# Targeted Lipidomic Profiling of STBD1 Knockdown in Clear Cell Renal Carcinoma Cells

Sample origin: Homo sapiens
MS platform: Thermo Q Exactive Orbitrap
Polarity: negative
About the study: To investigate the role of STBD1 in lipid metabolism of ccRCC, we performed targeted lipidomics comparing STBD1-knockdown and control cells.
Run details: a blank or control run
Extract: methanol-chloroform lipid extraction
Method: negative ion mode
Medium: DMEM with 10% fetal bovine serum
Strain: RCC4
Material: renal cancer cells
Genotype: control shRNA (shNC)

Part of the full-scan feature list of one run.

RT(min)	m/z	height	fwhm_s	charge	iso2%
10.97	1399.8049	8.1e4	7	1	-
10.97	1002.7107	7.0e4	7	1	-
10.97	805.6490	4.1e4	10	-	-
10.97	808.5501	3.1e4	8	-	-
10.97	1142.4517	2.5e4	13	-	-
10.97	271.1554	1.8e4	31	-	-
10.97	359.2078	1.5e4	36	-	-
10.97	303.1454	1.5e4	39	-	-
10.97	200.9397	1.4e4	29	-	-
10.99	869.6491	7.8e4	7	1	-
10.99	920.6446	5.5e4	11	1	-
10.99	806.6501	4.2e4	7	-	-
10.99	1220.4662	2.8e4	15	-	-
10.99	249.1680	2.8e4	12	-	-
10.99	988.6284	2.0e4	20	-	-
10.99	313.2023	1.2e4	6	-	-
11.02	761.5795	5.7e4	7	-	-
11.02	964.4956	2.4e4	20	-	-
11.02	868.6459	2.0e4	49	-	-
11.02	367.9071	1.8e4	52	-	-
11.07	693.5474	3.6e4	6	-	-
11.07	1094.5248	1.7e4	10	-	-
11.07	1172.5444	1.6e4	21	-	-
11.07	780.5829	1.6e4	8	-	-
11.07	782.8314	1.4e4	21	-	-
11.07	307.8519	1.3e4	26	-	-
11.07	1110.5068	1.2e4	10	-	-
11.10	754.5751	1.2e5	16	1	14
11.10	675.5601	9.8e4	8	-	-
11.10	666.5289	6.5e4	6	-	-
11.10	843.6656	5.8e4	11	1	-
11.10	1219.8058	5.5e4	6	1	-
11.10	857.6763	3.6e4	18	1	-
11.10	668.5249	2.7e4	6	-	-
11.10	892.6437	2.5e4	18	1	-
11.10	911.6542	2.1e4	13	1	-
11.10	507.8764	2.0e4	33	-	-
11.10	364.8779	1.7e4	26	-	-
11.10	786.8437	1.5e4	18	-	-
11.10	299.9194	1.5e4	26	-	-
11.10	239.0925	1.1e4	25	-	-
11.10	570.8380	1.1e4	23	-	-
11.10	248.9906	1.1e4	20	-	-
11.13	716.5582	8.4e4	20	1	-
11.13	856.6079	2.2e4	15	-	-
11.13	732.5560	2.0e4	7	-	-
11.13	322.9142	1.7e4	26	-	-
11.13	792.8614	1.6e4	25	-	-
11.13	636.8280	1.5e4	25	-	-
11.13	228.9027	1.2e4	13	-	-
11.13	875.5811	1.1e4	21	-	-
11.15	820.6099	2.7e4	8	1	-
11.15	864.5757	2.6e4	21	1	-
11.15	784.5476	2.1e4	6	-	-
11.15	742.5745	1.5e4	16	-	-
11.15	385.9392	1.4e4	20	-	-
11.15	575.8639	1.4e4	10	-	-
11.15	289.8859	1.3e4	26	-	-
11.15	932.5617	1.2e4	11	-	-
11.15	323.9096	1.1e4	23	-	-
11.18	919.6290	1.1e5	13	-	-
11.18	599.5296	9.4e4	7	1	34
11.18	688.5893	8.7e4	7	1	-
11.18	646.4789	8.0e4	7	-	-
11.18	678.5614	7.6e4	13	1	-
11.18	680.5435	6.7e4	7	-	-
11.18	626.5486	6.6e4	8	-	-
11.18	648.4765	5.9e4	7	-	-
11.18	723.5368	5.8e4	7	1	-
11.18	802.5738	5.2e4	8	1	-
11.18	846.5650	4.1e4	18	1	-
11.18	931.6771	2.6e4	7	-	-
11.18	987.6169	2.4e4	12	-	-
11.18	502.8504	1.5e4	23	-	-
11.18	766.7087	1.2e4	15	-	-
11.18	708.8274	1.2e4	23	-	-
11.18	464.8791	1.1e4	26	-	-
11.21	846.6246	1.2e5	15	1	13
11.21	1314.7535	9.9e4	7	1	-
11.21	1132.7731	5.1e4	7	-	-
11.21	1536.9120	4.8e4	7	-	-
11.21	1236.7370	4.8e4	7	1	-
11.21	1195.7700	2.8e4	7	-	-
11.21	705.5796	2.8e4	7	-	-
11.21	914.5524	2.6e4	15	-	-
11.21	1304.7244	2.5e4	7	-	-
11.21	914.6110	2.4e4	12	1	-
11.21	638.5741	1.9e4	12	-	-
11.21	982.5384	1.5e4	11	-	-
11.24	872.6394	6.3e4	13	1	-
11.24	820.5493	5.7e4	8	1	-
11.24	888.5353	3.7e4	7	-	-
11.24	952.5860	2.2e4	15	1	-
11.24	402.8854	1.5e4	20	-	-
11.24	304.9145	1.3e4	25	-	-
11.24	576.8646	1.2e4	35	-	-
11.26	870.6295	8.6e4	7	-	-
11.26	1220.7502	7.9e4	7	1	-
11.26	1142.7343	5.6e4	7	1	46
11.26	896.6438	4.6e4	7	-	-
11.26	884.6003	4.0e4	18	1	-
11.26	795.6193	3.7e4	13	-	-
11.26	682.6000	2.7e4	8	-	-
11.26	435.8945	1.1e4	21	-	-
11.29	894.6604	4.6e4	22	1	-
11.29	1333.8337	3.6e4	7	1	-
11.29	910.6553	2.6e4	23	-	-
11.29	631.6021	2.3e4	7	-	-
11.29	580.8668	1.6e4	23	-	-
11.29	511.8534	1.3e4	21	-	-
11.29	239.1652	1.2e4	17	-	-
11.32	940.5667	7.3e4	10	1	24
11.32	1008.5536	4.9e4	8	1	28
11.32	945.6445	4.6e4	12	1	-
11.32	862.5507	3.7e4	7	1	-
11.32	702.5811	2.5e4	7	-	-
11.32	930.5389	2.2e4	7	-	-
11.32	566.9025	1.6e4	20	-	-
11.32	537.9011	1.5e4	25	-	-
11.32	365.8881	1.5e4	23	-	-
11.32	934.5451	1.2e4	7	-	-
11.35	614.5293	5.8e4	7	-	-
11.35	803.5912	5.1e4	7	-	-
11.35	740.5615	4.4e4	8	-	-
11.35	820.5854	3.3e4	8	-	-
11.35	1076.5416	2.5e4	8	1	-
11.35	325.8625	2.2e4	56	-	-
11.35	298.8877	1.5e4	21	-	-
11.35	990.5575	1.4e4	8	-	-
11.35	434.8628	1.3e4	23	-	-
11.35	527.8720	1.3e4	15	-	-
11.35	345.1923	1.2e4	15	-	-
11.35	370.8869	1.1e4	21	-	-
11.38	928.5878	8.1e4	15	1	26
11.38	850.5710	3.1e4	15	1	-
11.38	1064.5623	2.8e4	13	1	-
11.38	918.5589	2.5e4	11	1	-
11.38	205.8395	1.8e4	26	-	-
11.38	1132.5509	1.8e4	11	-	-
11.38	986.5463	1.7e4	11	-	-
11.38	922.6610	1.4e4	12	-	-
11.38	400.9098	1.3e4	23	-	-
11.40	862.6551	8.3e4	7	1	35
11.40	780.5928	7.8e4	11	1	48
11.40	908.6451	6.5e4	7	1	-
11.40	857.6437	2.2e4	7	-	-
11.40	732.5914	1.6e4	10	-	-
11.40	946.5764	1.4e4	16	-	-
11.40	317.8307	1.3e4	26	-	-
11.40	604.8721	1.2e4	23	-	-
11.43	770.5324	7.6e4	8	1	-
11.43	808.6007	4.5e4	21	1	-
11.43	996.5752	4.3e4	15	1	-
11.43	838.5190	3.4e4	8	-	-
11.43	829.6069	3.0e4	8	-	-
11.43	1090.5770	2.9e4	18	1	-
11.43	826.5597	2.5e4	13	-	-
11.43	1012.5602	2.3e4	13	1	-
11.43	1158.5637	2.0e4	13	1	-
11.43	1080.5505	1.6e4	16	-	-
11.46	954.6014	9.8e4	15	1	14
11.46	796.5860	9.5e4	8	-	-
11.46	846.6696	8.8e4	7	-	-
11.46	814.6426	8.7e4	7	-	-
11.46	784.5861	7.3e4	11	1	-
11.46	854.6735	6.7e4	15	1	-
11.46	1022.5907	5.2e4	17	1	-
11.46	890.5518	2.6e4	21	-	-
11.46	852.5735	2.3e4	16	-	-
11.46	920.5601	2.2e4	17	-	-
11.46	918.6234	1.5e4	13	-	-
11.46	811.6032	1.5e4	11	-	-
11.48	844.6440	9.0e4	20	-	-
11.48	1074.6840	6.9e4	8	1	54
11.48	1033.7167	5.0e4	7	-	-
11.48	676.5891	4.6e4	7	-	-
11.48	874.5952	3.8e4	8	1	96
11.48	229.9204	3.8e4	162	-	-
11.48	666.5604	3.2e4	7	-	-
11.48	910.5273	2.5e4	13	1	-
11.48	1265.9814	2.3e4	34	-	-
11.48	1055.4635	2.1e4	8	-	-
11.48	299.2231	2.0e4	29	-	-
11.48	1481.1131	1.9e4	7	-	-
11.48	791.5607	1.9e4	7	-	-
11.48	978.5140	1.8e4	8	-	-
11.48	833.7939	1.5e4	33	-	-
11.48	253.1809	1.2e4	23	-	-
11.48	208.0976	1.2e4	15	-	-
11.51	1000.5088	1.3e5	12	1	-
11.51	854.5068	1.1e5	12	1	38
11.51	778.5768	7.5e4	10	-	-
11.51	922.4939	7.5e4	12	1	49
11.51	1068.4957	6.9e4	12	1	-
11.51	813.5400	6.5e4	12	1	-
11.51	221.1545	5.7e4	20	-	-
11.51	990.4806	5.7e4	8	1	44
11.51	474.2864	5.4e4	18	-	-
11.51	858.5184	4.8e4	12	1	-
11.51	822.5643	4.7e4	21	1	-
11.51	926.5058	4.7e4	12	1	-
11.51	822.6019	4.3e4	8	1	-
11.51	1062.4807	3.6e4	10	1	-
11.51	987.4739	3.3e4	7	-	-
11.51	845.6791	3.2e4	8	-	-
11.51	1058.4686	3.0e4	10	-	-
11.51	1288.6737	3.0e4	7	-	-
11.51	257.1395	2.9e4	10	-	-
11.51	848.5159	2.8e4	8	-	-
11.51	1204.4725	2.7e4	7	-	-
11.51	949.5125	2.5e4	15	-	-
11.51	249.1745	2.5e4	8	-	-
11.51	1272.4607	2.0e4	8	-	-
11.51	213.0150	2.0e4	49	-	-
11.51	727.5572	1.6e4	7	-	-
11.51	912.4644	1.5e4	10	-	-
11.51	766.5776	1.4e4	12	-	-
11.51	200.9396	1.3e4	13	-	-
11.54	980.6816	1.3e5	7	1	61
11.54	1126.6853	6.3e4	7	-	-
11.54	1136.4835	4.4e4	10	1	-
11.54	945.7074	3.9e4	7	-	-
11.54	994.4923	3.5e4	12	1	-
11.54	944.5746	2.8e4	18	1	-
11.54	1130.4676	2.0e4	11	-	-
11.54	206.9421	1.9e4	47	-	-
11.54	1126.4560	1.6e4	8	-	-
11.54	457.3177	1.5e4	35	-	-
11.54	277.1446	1.4e4	10	-	-
11.57	203.9407	2.2e4	26	-	-
11.57	499.3646	2.0e4	34	-	-
11.57	491.3599	1.8e4	34	-	-
11.57	976.5109	1.5e4	8	-	-
11.59	772.5481	8.0e4	10	1	-
11.59	1248.7817	6.2e4	8	1	-
11.59	1170.7663	5.9e4	5	-	-
11.59	647.4848	5.9e4	8	1	-
11.59	338.1977	3.3e4	21	-	-
11.59	248.9867	3.3e4	52	-	-
11.59	690.6055	2.4e4	10	-	-
11.59	289.8858	2.0e4	16	-	-
11.59	908.5229	2.0e4	7	-	-
11.59	220.1466	2.0e4	25	-	-
11.59	810.5999	1.8e4	29	-	-
11.59	299.9608	1.7e4	16	-	-
11.59	207.0661	1.5e4	13	-	-
11.59	283.2282	1.5e4	54	-	-
11.62	870.6238	1.4e5	14	1	-
11.62	1061.6381	1.0e5	11	1	21
11.62	656.5160	9.6e4	8	-	-
11.62	797.6541	4.0e4	11	1	-
11.62	674.5027	3.5e4	11	-	-
11.62	849.6481	3.4e4	10	1	-
11.62	840.5348	3.3e4	11	-	-
11.62	344.1358	2.2e4	26	-	-
11.62	987.6331	2.0e4	10	-	-
11.62	402.8853	1.8e4	85	-	-
11.62	1123.6084	1.6e4	10	-	-
11.62	341.2700	1.5e4	31	-	-
11.62	823.7659	1.3e4	18	-	-
11.65	1154.7790	8.8e4	7	1	-
11.65	756.5906	7.1e4	24	1	-
11.65	847.6486	7.1e4	11	-	-
11.65	915.6346	6.0e4	10	1	50
11.65	1129.6257	5.9e4	10	1	-
11.65	983.6222	4.5e4	11	1	39
11.65	1051.6080	3.0e4	13	-	-
11.65	1222.7661	2.5e4	7	-	-
11.65	1055.6210	2.0e4	8	-	-
11.65	824.5780	1.9e4	15	-	-
11.68	682.5319	8.2e4	8	-	-
11.68	673.5005	4.8e4	8	-	-
11.68	1002.5211	4.3e4	19	1	-
11.68	675.4989	2.7e4	11	-	-
11.68	396.8915	2.5e4	65	-	-
11.68	1070.5081	2.5e4	11	-	-
11.68	790.5348	2.4e4	8	-	-
11.68	1119.5975	2.2e4	13	-	-
11.68	275.8798	1.8e4	19	-	-
11.68	285.9087	1.8e4	13	-	-
11.68	860.5327	1.8e4	13	-	-
11.68	1060.4815	1.7e4	6	-	-
11.68	883.5400	1.7e4	15	-	-
11.68	289.1296	1.5e4	54	-	-
11.70	866.5502	1.4e5	11	1	14
11.70	899.6483	1.1e5	11	1	-
11.70	934.5378	9.3e4	11	1	20
11.70	967.6352	6.3e4	10	-	-
11.70	856.5238	3.7e4	11	-	-
11.70	1035.6230	3.2e4	10	1	-
11.70	935.5818	2.8e4	13	-	-
11.70	889.6202	2.2e4	10	-	-
11.70	912.5953	2.1e4	13	-	-
11.70	815.5532	1.9e4	10	-	-
11.70	225.9599	1.7e4	16	-	-
11.70	873.6270	1.6e4	11	-	-
11.70	781.5960	1.5e4	11	-	-
11.70	303.1454	1.3e4	13	-	-
11.70	1138.4978	1.3e4	18	-	-
11.73	903.6109	2.3e4	26	-	-
11.73	771.6385	2.3e4	10	-	-
11.73	217.8653	2.2e4	121	-	-
11.73	970.5963	2.0e4	24	-	-
11.73	957.6065	1.9e4	11	-	-
11.73	1192.7950	1.7e4	6	-	-
11.73	928.5207	1.6e4	6	-	-
11.73	1038.5866	1.3e4	10	-	-
11.73	313.2024	1.1e4	36	-	-
11.76	709.5440	1.1e5	8	1	-
11.76	928.6274	8.1e4	15	1	19
11.76	996.6147	5.2e4	20	1	-
11.76	1132.5877	1.3e4	10	-	-
11.76	365.8879	1.1e4	21	-	-
11.78	842.6733	1.1e5	8	1	-
11.78	219.8452	5.9e4	75	-	-
11.78	850.6106	2.2e4	11	-	-
11.78	205.8394	1.4e4	15	-	-
11.78	1465.9695	1.2e4	8	-	-
11.78	1090.6198	1.1e4	7	-	-
11.81	769.6240	7.6e4	8	1	-
11.81	1166.7789	5.5e4	7	1	-
11.81	1064.6026	2.3e4	23	-	-
11.81	257.8193	1.7e4	36	-	-
11.81	936.6713	1.5e4	16	-	-
11.81	1163.7525	1.5e4	8	-	-
11.81	267.8482	1.4e4	19	-	-
11.81	863.6495	1.4e4	15	-	-
11.81	464.8789	1.3e4	7	-	-
11.81	317.8308	1.3e4	10	-	-
11.84	806.6299	2.4e4	11	-	-
11.84	816.6574	2.2e4	7	-	-
11.84	207.8365	1.8e4	77	-	-
11.84	315.8337	1.8e4	56	-	-
11.84	883.6924	1.6e4	8	-	-
11.86	1008.7135	1.0e5	7	1	-
11.86	1494.9432	5.3e4	7	1	-
11.86	1154.7156	5.3e4	7	-	-
11.86	954.6435	3.6e4	20	1	-
11.86	696.6164	2.4e4	15	-	-
11.89	778.5667	1.3e5	8	1	-
11.89	726.6258	7.9e4	7	-	-
11.89	716.5969	7.2e4	8	-	-
11.89	682.5821	5.9e4	7	-	-
11.89	678.6054	5.3e4	7	-	-
11.92	893.6833	1.3e5	7	-	-
11.92	473.2830	1.3e5	10	-	-
11.92	746.5705	1.2e5	8	1	-
11.92	980.6189	1.0e5	8	1	-
11.92	1060.7118	8.9e4	7	-	-
11.92	1058.6340	8.5e4	5	-	-
11.92	672.4945	8.3e4	7	-	-
11.92	706.5607	8.2e4	7	-	-
11.92	674.4918	6.3e4	7	-	-
11.92	902.6090	4.8e4	23	-	-
11.92	912.6713	4.2e4	20	-	-
11.92	226.9659	4.1e4	11	-	-
11.92	984.6303	3.1e4	10	-	-
11.92	672.8605	2.7e4	25	-	-
11.92	379.2688	2.6e4	47	-	-
11.92	493.2422	2.6e4	20	-	-
11.92	385.9391	2.4e4	12	-	-
11.92	343.2493	1.9e4	15	-	-
11.92	257.2124	1.9e4	95	-	-
11.92	692.8564	1.8e4	11	-	-
11.92	299.9193	1.8e4	41	-	-
11.92	532.8665	1.7e4	59	-	-
11.92	474.3100	1.5e4	70	-	-
11.92	298.2472	1.3e4	24	-	-
11.95	953.5905	7.9e4	7	1	-
11.95	1022.5846	3.6e4	13	-	-
11.95	521.9133	3.3e4	10	-	-
11.95	880.6701	3.2e4	7	-	-
11.95	322.9141	3.2e4	20	-	-
11.95	400.9095	3.1e4	13	-	-
11.95	233.1546	3.1e4	38	-	-
11.95	370.8866	2.7e4	16	-	-
11.95	944.5676	2.5e4	10	-	-
11.95	604.8723	2.2e4	74	-	-
11.95	214.1446	2.2e4	25	-	-
11.95	435.8946	1.6e4	62	-	-
11.95	299.0024	1.6e4	59	-	-
11.95	285.2436	1.6e4	20	-	-
11.95	457.3179	1.4e4	44	-	-
11.95	211.0612	1.3e4	28	-	-
11.97	864.5762	1.4e5	7	1	-
11.97	866.5897	1.1e5	16	1	13
11.97	527.4471	5.7e4	6	-	-
11.97	934.5782	5.6e4	20	-	-
11.97	917.5461	3.3e4	7	-	-
11.97	317.9516	3.0e4	36	-	-
11.97	704.8155	2.5e4	75	-	-
11.97	648.8540	2.4e4	16	-	-
11.97	830.5472	2.4e4	10	-	-
11.97	459.8846	2.2e4	18	-	-
11.97	249.9641	1.7e4	18	-	-
11.97	502.1383	1.6e4	42	-	-
11.97	269.1396	1.5e4	31	-	-
11.97	712.8384	1.2e4	16	-	-
11.97	248.9555	1.1e4	20	-	-
12.00	886.6153	1.3e5	8	1	-
